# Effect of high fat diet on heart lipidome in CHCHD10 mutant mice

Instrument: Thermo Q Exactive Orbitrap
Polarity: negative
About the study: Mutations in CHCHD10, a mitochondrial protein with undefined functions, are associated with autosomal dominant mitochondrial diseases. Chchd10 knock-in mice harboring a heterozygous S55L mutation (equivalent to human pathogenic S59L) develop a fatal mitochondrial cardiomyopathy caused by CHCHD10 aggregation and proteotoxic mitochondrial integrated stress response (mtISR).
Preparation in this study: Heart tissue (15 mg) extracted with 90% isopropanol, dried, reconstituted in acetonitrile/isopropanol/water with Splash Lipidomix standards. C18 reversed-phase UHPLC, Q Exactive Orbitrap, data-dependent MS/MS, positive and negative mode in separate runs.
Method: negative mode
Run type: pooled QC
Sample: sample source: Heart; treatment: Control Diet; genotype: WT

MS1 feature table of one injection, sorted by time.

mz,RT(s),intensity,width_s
791.5440,1649,8.0e4,1
730.8283,1650,8.3e4,9
458.8802,1650,8.3e4,9
790.5409,1650,8.1e5,1
885.5520,1650,7.4e5,2
802.5624,1650,7.0e5,1
878.5939,1650,6.9e5,1
826.5627,1650,6.4e5,1
804.5778,1650,5.7e5,1
762.5097,1650,5.1e5,1
609.5588,1650,4.8e5,1
854.5934,1650,4.7e5,1
788.5246,1650,4.7e5,1
766.5411,1650,4.0e5,2
747.5213,1650,4.0e5,1
581.5276,1650,3.7e5,1
746.5151,1650,3.6e5,1
852.5772,1650,3.6e5,1
828.5769,1650,3.5e5,1
830.5937,1650,2.4e5,1
832.6092,1650,2.2e5,1
774.5460,1650,1.9e5,1
626.5495,1650,1.7e5,4
778.5626,1650,1.5e5,1
834.5314,1650,1.4e5,7
772.5307,1650,1.4e5,1
834.5679,1650,1.3e5,1
637.5902,1650,1.3e5,2
638.5727,1650,1.2e5,2
598.5182,1650,1.2e5,5
666.6061,1650,1.1e5,1
861.5514,1650,1.0e5,1
575.5399,1650,9.8e4,2
742.5414,1650,8.4e4,1
876.5784,1654,8.7e4,3
850.5630,1654,6.6e5,3
918.5507,1654,9.0e4,3
231.9322,1662,3.0e5,14
346.0566,1665,1.3e5,33
347.0407,1666,1.2e5,42
